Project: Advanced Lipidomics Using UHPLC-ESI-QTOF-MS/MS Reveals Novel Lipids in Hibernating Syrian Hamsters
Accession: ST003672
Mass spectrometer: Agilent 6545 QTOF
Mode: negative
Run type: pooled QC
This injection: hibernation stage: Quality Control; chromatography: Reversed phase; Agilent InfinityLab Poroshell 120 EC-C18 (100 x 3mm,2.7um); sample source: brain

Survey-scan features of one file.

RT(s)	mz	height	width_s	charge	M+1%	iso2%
824	890.817	1.7e3	5	1	68	-
824	567.003	7.6e2	15	-	-	-
825	828.980	8.5e2	309	-	-	-
825	798.737	8.0e2	6	-	-	-
825	355.284	7.8e2	138	-	-	-
825	1053.884	1.1e3	6	1	84	35
828	932.876	1.2e3	7	-	-	-
828	787.681	8.1e2	4	-	-	-
829	882.981	9.5e2	90	-	-	-
829	818.952	8.1e2	48	-	-	-
830	297.242	2.2e3	399	-	-	-
830	563.575	1.4e3	7	-	-	-
830	933.877	8.3e2	11	-	-	-
831	461.334	7.7e2	246	-	-	-
832	403.263	1.6e3	366	-	-	-
832	920.864	1.6e3	6	1	59	-
832	327.182	1.3e3	90	-	-	-
832	257.238	2.9e3	368	-	-	-
833	892.833	9.4e2	9	1	68	-
833	446.967	7.6e2	5	-	-	-
834	936.858	9.2e2	8	1	66	-
837	470.277	2.1e3	83	-	-	-
838	446.962	8.3e2	9	-	-	-
838	482.313	1.4e3	2	-	-	-
839	808.775	1.8e3	9	-	-	-
839	340.329	8.0e2	67	-	-	-
839	551.029	3.7e3	3	-	-	-
840	809.778	8.7e2	11	-	-	-
841	820.775	1.2e3	8	-	-	-
841	852.801	8.4e2	8	-	-	-
841	1030.011	8.2e2	285	-	-	-
841	482.319	1.6e3	51	-	-	-
842	297.151	5.0e3	350	-	-	-
843	475.173	9.0e2	48	-	-	-
843	510.350	8.8e2	91	-	-	-
843	940.951	8.8e2	5	-	-	-
843	580.996	7.9e2	83	-	-	-
845	501.241	1.1e3	204	-	-	-
845	241.179	8.5e2	98	-	-	-
845	288.994	8.3e2	68	-	-	-
845	933.859	1.5e3	10	1	87	-
846	773.005	1.1e3	198	-	-	-
847	137.024	7.8e2	21	-	-	-
848	900.943	1.3e3	300	-	-	-
848	906.848	9.9e2	9	-	-	-
849	227.200	2.6e3	368	-	-	-
849	950.874	9.5e2	7	1	60	-
849	577.591	8.4e2	13	-	-	-
850	213.185	1.4e3	17	-	-	-
852	117.018	7.6e2	8	-	-	-
852	221.153	7.5e2	71	-	-	-
853	822.790	2.3e3	9	1	51	20
854	446.964	8.9e2	14	-	-	-
856	427.017	2.7e3	335	-	-	-
856	619.032	1.2e3	225	-	-	-
856	239.127	8.4e2	33	-	-	-
856	127.075	8.3e2	265	-	-	-
857	806.987	1.1e3	149	-	-	-
857	138.018	9.1e2	67	-	-	-
858	359.030	3.4e3	344	-	-	-
858	102.931	2.3e3	326	-	-	-
859	241.216	2.9e3	399	-	-	-
860	199.096	8.5e2	150	-	-	-
860	704.986	8.4e2	131	-	-	-
860	373.201	7.8e2	108	-	-	-
862	776.962	9.1e2	58	-	-	-
863	948.895	9.4e2	8	1	64	-
863	853.000	9.2e2	238	-	-	-
863	353.203	8.4e2	6	-	-	-
863	920.863	1.5e3	7	-	-	-
864	964.890	9.8e2	10	1	73	-
865	591.023	8.1e2	77	-	-	-
865	552.029	8.1e2	42	-	-	-
865	446.964	8.1e2	18	-	-	-
866	305.055	8.7e2	17	-	-	-
866	326.186	4.1e3	345	-	-	-
866	778.588	9.2e2	4	-	-	-
867	495.440	7.8e2	130	-	-	-
869	701.033	8.1e2	190	-	-	-
870	238.073	9.6e2	10	-	-	-
870	836.806	9.3e2	9	-	-	-
870	537.029	1.0e3	114	-	-	-
870	571.192	7.7e2	256	-	-	-
871	734.962	9.5e2	69	-	-	-
871	648.030	8.9e2	22	-	-	-
871	186.112	8.9e2	76	-	-	-
872	567.006	8.1e2	8	-	-	-
872	139.005	7.8e2	247	-	-	-
872	383.351	7.5e2	75	-	-	-
872	848.806	7.8e2	8	-	-	-
874	413.037	1.3e3	265	-	-	-
874	858.947	8.0e2	93	-	-	-
875	279.231	1.8e3	206	-	-	-
875	552.029	8.7e2	77	-	-	-
878	872.949	7.7e2	99	-	-	-
878	498.992	7.6e2	39	-	-	-
879	270.251	1.2e3	6	-	-	-
880	199.005	8.5e2	156	-	-	-
881	263.011	9.2e2	128	-	-	-
881	934.879	8.8e2	10	1	79	-
881	745.009	8.2e2	25	-	-	-
882	529.272	1.2e3	330	-	-	-
882	482.297	9.7e2	31	-	-	-
882	978.907	8.6e2	10	-	-	-
883	341.196	9.0e2	6	-	-	-
885	180.015	8.1e2	173	-	-	-
885	776.961	7.8e2	20	-	-	-
886	362.980	1.7e3	323	-	-	-
886	482.297	8.6e2	16	-	-	-
886	353.202	1.2e3	52	-	-	-
886	181.991	7.8e2	62	-	-	-
887	305.055	9.8e2	5	-	-	-
887	790.946	8.0e2	89	-	-	-
888	850.822	9.2e2	9	1	56	-
888	471.280	7.6e2	83	-	-	-
889	181.010	7.6e2	9	-	-	-
889	446.968	7.6e2	19	-	-	-
889	157.086	7.6e2	70	-	-	-
891	731.008	7.6e2	22	-	-	-
891	551.008	3.1e3	4	-	-	-
891	117.018	9.4e2	7	-	-	-
891	446.961	7.6e2	12	-	-	-
895	142.019	4.3e3	338	-	-	-
895	567.000	8.4e2	21	-	-	-
895	417.209	7.6e2	67	-	-	-
895	381.232	8.6e2	157	-	-	-
897	948.895	1.2e3	7	1	61	-
898	583.244	9.2e2	332	-	-	-
898	465.466	7.4e2	8	-	-	-
899	992.922	1.0e3	9	1	70	-
899	309.172	2.0e3	343	-	-	-
900	115.919	5.1e3	347	-	-	-
900	399.022	1.4e3	307	-	-	-
900	398.334	7.6e2	126	-	-	-
901	131.033	1.1e3	9	-	-	-
902	997.012	2.4e3	335	-	-	-
902	269.211	1.8e3	348	-	-	-
902	340.329	1.0e3	19	-	-	-
902	687.023	1.1e3	289	-	-	-
902	313.237	8.4e2	75	-	-	-
902	145.049	7.6e2	10	-	-	-
903	622.983	8.7e2	278	-	-	-
903	132.922	2.9e3	326	-	-	-
903	446.969	8.9e2	12	-	-	-
904	312.171	3.4e3	346	-	-	-
904	482.319	1.2e3	142	-	-	-
905	605.022	1.7e3	113	-	-	-
905	239.127	8.0e2	51	-	-	-
908	568.975	2.3e3	312	-	-	-
908	118.969	1.9e3	315	-	-	-
909	868.993	8.4e2	68	-	-	-
910	495.040	1.1e3	99	-	-	-
910	186.113	8.0e2	21	-	-	-
910	818.949	7.5e2	8	-	-	-
911	605.021	1.4e3	15	-	-	-
911	663.002	1.0e3	168	-	-	-
911	446.962	1.0e3	11	-	-	-
913	509.020	1.3e3	341	-	-	-
913	567.026	7.5e2	2	-	-	-
914	567.001	9.3e2	7	-	-	-
914	482.296	8.2e2	15	-	-	-
915	194.081	8.2e2	170	-	-	-
916	965.998	9.0e2	183	-	-	-
918	786.991	7.9e2	134	-	-	-
918	185.117	9.8e2	15	-	-	-
918	962.911	8.2e2	9	1	70	-
919	341.198	1.2e3	212	-	-	-
919	446.967	9.0e2	3	-	-	-
921	382.376	8.3e2	80	-	-	-
922	731.006	7.7e2	62	-	-	-
922	647.027	3.1e3	316	-	-	-
922	446.960	9.7e2	3	-	-	-
923	305.055	8.4e2	6	-	-	-
923	513.990	1.3e3	229	-	-	-
924	187.096	1.7e3	219	-	-	-
926	446.967	9.1e2	6	-	-	-
927	526.988	1.8e3	325	-	-	-
928	482.297	7.8e2	6	-	-	-
932	441.032	4.9e3	346	-	-	-
934	591.023	7.5e2	11	-	-	-
935	138.019	8.2e2	84	-	-	-
935	1079.977	9.8e2	336	-	-	-
935	186.113	8.5e2	38	-	-	-
936	401.018	8.0e2	104	-	-	-
936	567.000	7.6e2	19	-	-	-
937	397.225	7.6e2	155	-	-	-
937	393.170	1.8e3	349	-	-	-
937	898.963	1.3e3	295	-	-	-
937	288.994	7.6e2	111	-	-	-
938	137.024	7.6e2	30	-	-	-
938	446.979	7.9e2	4	-	-	-
939	816.960	1.7e3	305	-	-	-
939	446.963	9.9e2	35	-	-	-
939	118.040	7.6e2	41	-	-	-
939	313.166	1.2e3	257	-	-	-
940	976.926	9.7e2	9	1	74	-
941	1020.959	8.5e2	15	1	69	-
942	1051.945	8.5e2	282	-	-	-
943	146.964	2.7e3	257	-	-	-
943	407.186	1.8e3	355	-	-	-
943	595.994	1.2e3	276	-	-	-
945	277.027	2.4e3	335	-	-	-
945	442.036	8.3e2	265	-	-	-
945	242.220	7.8e2	5	-	-	-
946	513.020	7.5e2	224	-	-	-
947	341.201	8.3e2	6	-	-	-
947	327.184	1.2e3	8	-	-	-
951	936.998	8.2e2	260	-	-	-
951	858.949	7.8e2	79	-	-	-
951	327.182	1.4e3	135	-	-	-
952	171.101	2.0e3	309	-	-	-
953	242.220	8.9e2	4	-	-	-
954	117.018	8.0e2	94	-	-	-
956	157.086	8.3e2	51	-	-	-
956	540.980	7.8e2	109	-	-	-
957	482.297	7.6e2	18	-	-	-
958	775.972	7.5e2	133	-	-	-
959	143.021	9.9e2	182	-	-	-
960	298.155	1.1e3	19	-	-	-
961	552.031	7.7e2	20	-	-	-
961	551.020	3.6e3	4	-	-	-
961	591.023	8.2e2	40	-	-	-
962	771.016	1.9e3	311	-	-	-
962	776.962	9.8e2	54	-	-	-
963	265.146	3.6e3	345	-	-	-
963	758.023	1.1e3	154	-	-	-
965	239.127	7.9e2	90	-	-	-
967	731.006	8.3e2	50	-	-	-
967	446.960	7.9e2	4	-	-	-
968	305.055	7.7e2	4	-	-	-
969	773.005	1.1e3	66	-	-	-
969	565.024	3.2e3	330	-	-	-
970	232.170	1.3e3	98	-	-	-
973	677.996	8.2e2	149	-	-	-
974	446.960	9.2e2	6	-	-	-
975	955.970	1.3e3	297	-	-	-
975	563.027	8.2e2	34	-	-	-
976	471.032	8.1e2	141	-	-	-
976	120.923	8.0e2	73	-	-	-
976	118.040	7.8e2	20	-	-	-
981	355.284	8.5e2	143	-	-	-
981	416.988	7.7e2	207	-	-	-
983	650.978	1.8e3	290	-	-	-
983	485.001	1.5e3	319	-	-	-
984	482.297	8.3e2	26	-	-	-
984	786.993	8.8e2	28	-	-	-
986	186.113	8.2e2	97	-	-	-
986	340.202	3.7e3	344	-	-	-
986	523.033	2.5e3	324	-	-	-
987	704.986	7.7e2	176	-	-	-
988	401.018	7.6e2	115	-	-	-
988	605.023	1.2e3	12	-	-	-
989	341.198	1.1e3	90	-	-	-
990	495.441	7.8e2	92	-	-	-
991	605.022	1.3e3	25	-	-	-
991	580.995	9.4e2	104	-	-	-
991	282.954	7.6e2	4	-	-	-
992	715.019	1.4e3	320	-	-	-
992	143.990	5.4e3	312	-	-	-
993	280.977	1.3e3	26	-	-	-
993	778.590	9.2e2	150	-	-	-
993	734.962	9.3e2	193	-	-	-
994	566.997	8.0e2	27	-	-	-
994	895.009	1.3e3	298	-	-	-
994	199.096	7.8e2	42	-	-	-
995	446.961	9.7e2	15	-	-	-
996	591.023	7.8e2	11	-	-	-
997	306.025	1.6e3	315	-	-	-
998	389.029	7.7e2	297	-	-	-
999	282.951	7.6e2	22	-	-	-
1000	552.030	7.7e2	37	-	-	-
1000	194.081	8.6e2	90	-	-	-
1001	860.924	1.1e3	187	-	-	-
1001	472.002	1.3e3	327	-	-	-
1001	282.949	7.5e2	9	-	-	-
1002	776.962	9.5e2	57	-	-	-
1003	239.066	2.9e3	366	-	-	-
1006	482.297	9.0e2	40	-	-	-
1009	402.998	1.2e3	116	-	-	-
1011	1025.043	8.6e2	127	-	-	-
1012	421.202	1.5e3	349	-	-	-
1012	475.405	9.7e2	108	-	-	-
1013	242.175	1.1e3	63	-	-	-
1013	694.964	7.7e2	75	-	-	-
1014	138.019	9.4e2	12	-	-	-
1014	387.217	9.0e2	25	-	-	-
1016	236.077	5.8e3	367	-	-	-
1016	137.024	8.2e2	4	-	-	-
1017	872.948	8.5e2	162	-	-	-
1018	633.018	2.5e3	197	-	-	-
1018	118.040	8.2e2	56	-	-	-
1018	498.992	7.7e2	184	-	-	-
1019	774.969	2.0e3	299	-	-	-
1019	818.950	8.5e2	147	-	-	-
1019	731.006	8.5e2	13	-	-	-
1020	842.956	8.2e2	2	-	-	-
1020	595.023	7.5e2	296	-	-	-
1021	446.969	1.1e3	10	-	-	-
1021	773.004	1.1e3	8	-	-	-
1022	364.954	9.1e2	14	-	-	-
1022	322.966	1.6e3	304	-	-	-
1024	692.968	1.5e3	249	-	-	-
1024	194.081	7.5e2	15	-	-	-
1025	345.014	2.6e3	345	-	-	-
1025	388.028	2.3e3	337	-	-	-
1026	389.999	1.3e3	222	-	-	-
1026	446.962	9.5e2	7	-	-	-
1027	732.982	1.7e3	308	-	-	-
1027	404.970	9.5e2	63	-	-	-
1028	804.935	8.7e2	117	-	-	-
1030	868.002	1.1e3	265	-	-	-
1032	237.080	9.3e2	78	-	-	-
1033	690.998	1.6e3	310	-	-	-
1033	842.979	7.5e2	4	-	-	-
1033	199.006	8.5e2	13	-	-	-
1034	195.024	8.2e2	46	-	-	-
1034	137.024	7.7e2	25	-	-	-
1034	185.081	1.1e3	8	-	-	-
1035	364.976	8.5e2	17	-	-	-
1036	858.949	7.6e2	27	-	-	-
1038	503.205	8.6e2	309	-	-	-
1038	788.964	7.5e2	17	-	-	-
1039	563.027	8.0e2	9	-	-	-
1039	444.983	1.9e3	295	-	-	-
1039	364.956	9.2e2	22	-	-	-
1039	224.022	8.8e2	17	-	-	-
1040	288.994	8.2e2	49	-	-	-
1040	832.932	7.9e2	92	-	-	-
1041	486.972	2.1e3	325	1	20	-
1045	605.022	1.4e3	40	-	-	-
1045	169.086	9.5e2	30	-	-	-
1046	813.007	1.7e3	299	-	-	-
1046	101.001	1.3e3	6	-	-	-
1047	353.202	1.3e3	156	-	-	-
1047	359.186	1.0e3	42	-	-	-
1047	282.951	1.1e3	62	-	-	-
1048	446.962	9.9e2	25	-	-	-
1050	552.028	8.9e2	29	-	-	-
1051	746.975	9.0e2	201	-	-	-
1051	221.153	7.7e2	23	-	-	-
1051	455.026	8.2e2	13	-	-	-
1053	773.005	1.1e3	52	-	-	-
1053	591.022	8.2e2	30	-	-	-
1053	636.007	8.1e2	132	-	-	-
1053	983.994	1.4e3	323	-	-	-
1054	341.198	1.1e3	26	-	-	-
1055	253.081	1.2e3	101	-	-	-
1057	482.319	1.0e3	35	-	-	-
1057	567.002	8.3e2	17	-	-	-
1059	858.948	7.6e2	23	-	-	-
1060	605.025	1.2e3	21	-	-	-
1061	239.127	7.4e2	60	-	-	-
1063	570.971	9.3e2	89	-	-	-
1064	788.964	7.8e2	6	-	-	-
1064	238.074	7.6e2	32	-	-	-
1065	693.971	9.7e2	61	-	-	-
1065	265.007	2.2e3	282	-	-	-
1066	776.962	9.8e2	34	-	-	-
1066	305.055	8.8e2	3	-	-	-
1066	832.930	8.5e2	25	-	-	-
1067	337.203	1.1e3	144	-	-	-
1067	266.149	7.7e2	36	-	-	-
1068	483.021	3.3e3	334	-	-	-
1068	551.008	3.1e3	5	-	-	-
1069	790.946	9.2e2	137	-	-	-
1069	181.010	7.9e2	4	-	-	-
1069	116.972	4.2e3	341	-	-	-
1069	319.015	1.2e3	239	-	-	-
1070	652.970	7.5e2	50	-	-	-
1070	940.952	9.9e2	5	-	-	-
1071	662.994	7.5e2	6	-	-	-
1072	488.969	8.7e2	24	-	-	-
1072	305.056	8.1e2	4	-	-	-
1073	341.198	1.1e3	14	-	-	-
1074	786.991	7.5e2	16	-	-	-
1075	687.024	8.2e2	8	-	-	-
1075	605.019	1.3e3	6	-	-	-
1076	731.005	7.7e2	8	-	-	-
1076	689.015	1.4e3	299	-	-	-
1076	868.992	8.6e2	25	-	-	-
1077	429.013	5.7e3	326	1	16	-
1077	856.973	1.9e3	276	-	-	-
1077	729.026	1.7e3	311	-	-	-
1077	938.989	1.3e3	300	-	-	-
1077	896.985	1.3e3	299	-	-	-
1077	551.024	4.8e3	311	1	17	-
1077	757.020	4.6e3	209	1	24	-
1077	884.964	2.3e3	77	1	27	-
1077	814.988	2.1e3	298	1	27	-
1077	880.997	1.5e3	292	-	-	-
1077	839.026	1.4e3	5	-	-	-
1077	882.982	1.0e3	172	-	-	-
1077	936.997	8.0e2	12	-	-	-
1078	923.005	4.3e3	8	1	31	-
1078	924.979	3.6e3	6	1	25	-
1078	964.993	2.3e3	4	-	-	-
1078	608.992	2.1e3	322	-	-	-
1078	844.949	1.6e3	64	-	-	-
1078	1170.988	1.3e3	4	1	48	-
1078	1046.995	1.3e3	9	-	-	-
